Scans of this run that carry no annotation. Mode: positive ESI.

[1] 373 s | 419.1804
strong (>30%): 419.175
medium (5-30%): 206.017 222.977 240.985 252.909 264.170 301.044 314.898 341.262 365.148 366.154 382.821 383.152 396.857

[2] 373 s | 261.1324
strong (>30%): 261.132
medium (5-30%): 111.119 220.909 221.929 244.083

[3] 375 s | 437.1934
strong (>30%): 383.155 419.181 437.189
medium (5-30%): 227.217 320.134 337.880 365.146 366.163 384.161 400.244 401.165 403.047 410.187 420.179

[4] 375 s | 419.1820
strong (>30%): 419.176
medium (5-30%): 225.894 234.116 240.989 260.002 309.905 319.057 358.182 365.147 381.337 384.162 400.998 401.172 402.168

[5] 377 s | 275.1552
strong (>30%): 275.152
medium (5-30%): 216.060 223.157 254.195 257.148 258.141 258.175 265.926 268.883 272.204 273.134

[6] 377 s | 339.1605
strong (>30%): 339.160
medium (5-30%): 85.104 95.084 105.070 151.157 191.090 236.123 239.941 240.111 249.070 261.064 273.222 336.847 336.916

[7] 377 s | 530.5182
strong (>30%): 253.218 369.218 375.201 392.199 394.914 489.652 507.495 507.995
medium (5-30%): 109.098 133.092 231.149 336.958 337.242 502.918

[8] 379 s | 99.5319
strong (>30%): 88.021

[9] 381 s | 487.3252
strong (>30%): 487.323
medium (5-30%): 199.009 304.203 323.867 338.317 345.159 347.144 377.874 407.341 409.181 409.348 446.207 448.260 485.785

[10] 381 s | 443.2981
strong (>30%): 365.145 443.297
medium (5-30%): 220.970 241.213 263.941 333.098 338.869 366.150 372.950 384.119 400.209 401.172 419.174 429.990

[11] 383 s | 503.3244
strong (>30%): 133.083 261.904 377.214 492.152 503.319
medium (5-30%): 117.092 232.129 241.217 247.263 276.137 329.892 364.149 405.838 409.864

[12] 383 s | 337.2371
strong (>30%): 337.233
medium (5-30%): 137.131 206.930 227.186 272.168 277.302 282.836 301.216 305.134 335.010
weak (<5%): 221.151

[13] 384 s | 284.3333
strong (>30%): 284.332
medium (5-30%): 99.120 139.160 143.109 149.105 179.185 181.159 191.179 199.166 210.919 241.258 248.938 263.151 265.252

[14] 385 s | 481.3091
strong (>30%): 89.058 99.118 147.121 221.141 223.136 301.219 310.280 321.132 323.236 370.804 453.732 468.978 472.524 475.848

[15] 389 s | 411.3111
strong (>30%): 411.309
medium (5-30%): 82.073 102.057 129.052 285.216 306.835 321.803 371.862 385.164 393.192 394.191 394.870 395.265 409.275

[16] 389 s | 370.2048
strong (>30%): 149.023
medium (5-30%): 150.029 167.032 184.939 268.099 368.287 370.208
weak (<5%): 85.102 168.039 204.082 234.125 248.933 302.174 349.879

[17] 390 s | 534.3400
strong (>30%): 133.087 534.338
medium (5-30%): 117.094 145.121 174.075 177.112 227.203 254.228 377.207 501.343 524.491 531.387 532.327 532.383

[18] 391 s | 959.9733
strong (>30%): 957.628 959.968
medium (5-30%): 123.044 177.109 203.147 219.133 382.166 427.272 447.812 570.203 606.332 694.369 737.852 861.197

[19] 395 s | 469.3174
strong (>30%): 469.314
medium (5-30%): 89.058 134.097 162.064 178.114 183.172 218.103 227.199 228.199 335.157 384.672 398.881 412.247 428.332

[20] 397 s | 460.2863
strong (>30%): 227.202 303.111 438.254 457.313 458.317
medium (5-30%): 89.060 165.015 207.057 222.972 228.220 307.062 361.382 380.792 393.018

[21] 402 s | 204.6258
strong (>30%): 149.011 167.023 193.120 202.120
medium (5-30%): 95.082 100.992 109.103 112.990 121.100 123.123 135.150 137.015 167.058

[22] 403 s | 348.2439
strong (>30%): 219.088 221.073 227.894 311.195 329.197 331.301 348.248
medium (5-30%): 171.009 223.053 224.053 275.124 302.129 312.879 330.385

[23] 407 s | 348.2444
strong (>30%): 121.097 149.011 219.212 237.219 238.224 293.179 309.176 311.190 312.197 329.201 329.257 329.287 330.205 348.246

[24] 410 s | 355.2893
strong (>30%): 95.086 147.133 162.139 175.145 246.226 263.238 331.303 337.272 355.286
medium (5-30%): 140.146 185.156 295.925 312.251 331.223

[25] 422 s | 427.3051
strong (>30%): 427.304
medium (5-30%): 133.088 151.101 221.921 235.033 281.887 322.174 325.243 330.878 337.195 343.218 365.045 393.243 425.285

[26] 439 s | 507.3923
strong (>30%): 269.246 283.265
medium (5-30%): 89.059 270.253 277.162 284.265 309.295 370.800 399.315 400.438 401.320 451.289 504.853 507.389

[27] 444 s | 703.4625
strong (>30%): 703.462
medium (5-30%): 153.068 174.071 177.117 217.186 218.100 277.210 311.298 325.312 485.320 700.381 700.475 700.941 701.483

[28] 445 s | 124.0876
strong (>30%): 124.038 124.087
medium (5-30%): 123.093
weak (<5%): 124.368

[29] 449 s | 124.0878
strong (>30%): 124.086
medium (5-30%): 123.074 123.092 124.037 124.113

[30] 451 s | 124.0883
strong (>30%): 124.089
medium (5-30%): 96.089

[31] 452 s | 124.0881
strong (>30%): 124.087
medium (5-30%): 99.535

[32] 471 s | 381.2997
strong (>30%): 381.305
medium (5-30%): 184.885 247.083 338.349 345.825

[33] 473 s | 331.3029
strong (>30%): 331.303
medium (5-30%): 219.057 241.913 253.041 258.879 295.276 313.305
weak (<5%): 312.368

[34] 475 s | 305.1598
strong (>30%): 305.160
medium (5-30%): 200.923 234.855 303.147
weak (<5%): 284.145

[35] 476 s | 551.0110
strong (>30%): 102.067 184.957 297.240 297.284 311.300 319.926 412.890 498.766 528.145 536.987 537.505 538.015 539.000 539.491

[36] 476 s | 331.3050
strong (>30%): 313.296 329.195 331.302
medium (5-30%): 117.074 125.141 131.088 135.007 154.967 159.119 234.897 289.857 293.874 308.845

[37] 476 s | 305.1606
strong (>30%): 305.158
medium (5-30%): 111.078 220.863 231.887 232.914 258.883 260.861 281.903 287.164 288.107 303.280

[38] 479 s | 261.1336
strong (>30%): 261.132
medium (5-30%): 243.231 259.198

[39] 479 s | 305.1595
strong (>30%): 305.159
medium (5-30%): 121.103 128.961 162.907 262.831 271.916 275.919 280.908 281.892 285.287 287.952

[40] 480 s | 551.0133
strong (>30%): 537.000 549.388
medium (5-30%): 115.960 236.237 266.899 297.286 475.143 528.013 528.200 528.997 534.751 537.490 539.502 540.503

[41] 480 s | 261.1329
strong (>30%): 261.132
medium (5-30%): 178.847 243.933

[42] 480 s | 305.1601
strong (>30%): 305.158
medium (5-30%): 87.045 216.884 233.190 238.906 242.997 243.067 263.900 281.903 290.100 303.102

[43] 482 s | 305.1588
strong (>30%): 305.159
medium (5-30%): 103.060 165.082 209.188

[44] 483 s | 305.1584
strong (>30%): 303.173 305.158
medium (5-30%): 90.975 229.150 251.915

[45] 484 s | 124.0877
strong (>30%): 124.087
weak (<5%): 97.079

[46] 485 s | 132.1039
strong (>30%): 86.096 99.512 120.523

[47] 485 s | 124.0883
strong (>30%): 124.088
medium (5-30%): 123.092 124.037

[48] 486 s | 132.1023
strong (>30%): 132.103
medium (5-30%): 112.020

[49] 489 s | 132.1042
strong (>30%): 86.098 114.089 115.965 132.101
weak (<5%): 115.917

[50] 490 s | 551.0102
strong (>30%): 311.290
medium (5-30%): 147.103 184.891 190.899 197.227 312.291 321.037 472.768 528.492 529.709 537.424 537.735 549.372 549.437

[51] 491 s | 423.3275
strong (>30%): 359.209 423.321
medium (5-30%): 127.006 201.043 213.040 292.846 293.127 333.235 361.210 364.260 377.219 395.232 409.244 421.336

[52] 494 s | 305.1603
strong (>30%): 305.161
medium (5-30%): 233.064 244.917 281.899 286.891
weak (<5%): 162.903 281.236 286.276

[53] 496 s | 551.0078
strong (>30%): 125.137 285.205 309.278 339.300 402.748 527.983 528.999 536.999 538.004 540.002 544.875
medium (5-30%): 239.111 321.203 540.503

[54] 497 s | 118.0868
strong (>30%): 118.086
medium (5-30%): 97.955

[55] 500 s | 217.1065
strong (>30%): 106.065 217.103
medium (5-30%): 80.946

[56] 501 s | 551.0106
strong (>30%): 95.087 115.110 262.148 472.992 523.958 528.010 536.995
medium (5-30%): 175.123 236.957 284.814 405.070 431.924 468.686 529.005

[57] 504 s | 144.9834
strong (>30%): 121.966 144.981
medium (5-30%): 104.961

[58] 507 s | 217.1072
strong (>30%): 217.107
medium (5-30%): 90.977 173.094 194.962

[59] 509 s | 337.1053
strong (>30%): 337.106
medium (5-30%): 80.948 125.097 163.153 217.034 222.159 288.859
weak (<5%): 84.079

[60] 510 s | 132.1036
strong (>30%): 112.015 132.104
medium (5-30%): 86.097 86.118 98.964 100.008 101.013 117.882 127.955

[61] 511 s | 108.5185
strong (>30%): 97.009 98.516

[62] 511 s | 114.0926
strong (>30%): 114.090
medium (5-30%): 113.069 113.095 114.066

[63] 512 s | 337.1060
strong (>30%): 220.148 337.104
medium (5-30%): 83.082 184.988 234.824 240.238 293.856 296.321 300.809 309.906 334.988

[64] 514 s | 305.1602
strong (>30%): 305.157
medium (5-30%): 161.977 192.877 257.899 280.914 303.208
weak (<5%): 263.885 303.088

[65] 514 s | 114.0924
strong (>30%): 114.091
medium (5-30%): 102.506

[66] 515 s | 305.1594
strong (>30%): 305.160
medium (5-30%): 138.890 147.088 202.866 237.898 251.923 281.899 285.187 285.284
weak (<5%): 176.074 303.173 303.193

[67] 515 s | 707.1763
strong (>30%): 707.171
medium (5-30%): 223.066 268.993 286.893 289.238 299.072 311.295 315.094 361.031 369.689 373.109 697.300
weak (<5%): 281.059 447.107

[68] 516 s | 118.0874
strong (>30%): 118.085
medium (5-30%): 106.018

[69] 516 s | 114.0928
strong (>30%): 114.094
weak (<5%): 83.172

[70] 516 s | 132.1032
strong (>30%): 132.105
medium (5-30%): 86.097 111.019 116.970

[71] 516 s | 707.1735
strong (>30%): 707.167
medium (5-30%): 705.455
weak (<5%): 96.922 177.115 352.967 357.080 363.018 406.829 429.277 431.079 432.080 504.116 541.820 705.630

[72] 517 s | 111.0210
strong (>30%): 110.074 111.056
medium (5-30%): 110.053 111.092

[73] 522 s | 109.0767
strong (>30%): 109.077
medium (5-30%): 92.948

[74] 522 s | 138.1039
strong (>30%): 138.103
medium (5-30%): 96.078

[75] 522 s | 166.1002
strong (>30%): 124.083 125.102

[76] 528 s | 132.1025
strong (>30%): 132.106
medium (5-30%): 86.093 87.100 98.960 111.019 112.017 114.957 115.966 116.973 118.969

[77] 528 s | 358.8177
strong (>30%): 190.901 357.219
medium (5-30%): 133.101 191.121 208.915 248.027 354.709 357.185

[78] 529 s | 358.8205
strong (>30%): 190.905 191.902
medium (5-30%): 133.977 176.975 181.050 192.912 205.002 206.918 211.155 223.117 322.828 336.819 353.381 357.264

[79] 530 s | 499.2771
strong (>30%): 499.275
medium (5-30%): 162.907 174.025 188.066 284.818 338.040 343.213 497.379
weak (<5%): 177.114 302.821 376.226 382.409 478.710 481.756

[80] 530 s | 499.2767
strong (>30%): 284.816 499.276
medium (5-30%): 115.115 176.976 243.185 329.155 330.823 345.775 349.053 414.745 464.683 486.013 487.002 497.444

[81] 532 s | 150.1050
strong (>30%): 109.049 109.091 118.967

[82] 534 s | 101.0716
strong (>30%): 101.072
medium (5-30%): 101.126
weak (<5%): 101.462

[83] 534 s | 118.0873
strong (>30%): 118.087
medium (5-30%): 117.103

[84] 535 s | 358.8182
strong (>30%): 82.028 190.902 208.916 357.225 357.269
medium (5-30%): 202.126 313.204 342.789

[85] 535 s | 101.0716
strong (>30%): 101.072

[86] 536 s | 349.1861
strong (>30%): 349.184
medium (5-30%): 153.065 180.871 190.901 279.188 284.800 305.005 309.880 347.279

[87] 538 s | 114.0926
strong (>30%): 114.091
medium (5-30%): 114.065 114.110

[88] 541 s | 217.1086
strong (>30%): 217.106
medium (5-30%): 133.078 133.934 174.957

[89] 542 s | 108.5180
strong (>30%): 108.519

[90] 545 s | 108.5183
strong (>30%): 108.045

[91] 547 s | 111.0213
strong (>30%): 109.020

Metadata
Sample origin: Homo sapiens
MS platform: maXis
Run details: extract: ethanol-water 1:1; method: C18 reverse phase, ESI positive, maXis; clinical group: healthy; material: facial skin swab
Dataset: Shiseido skin samples
Tags: skin, beauty products
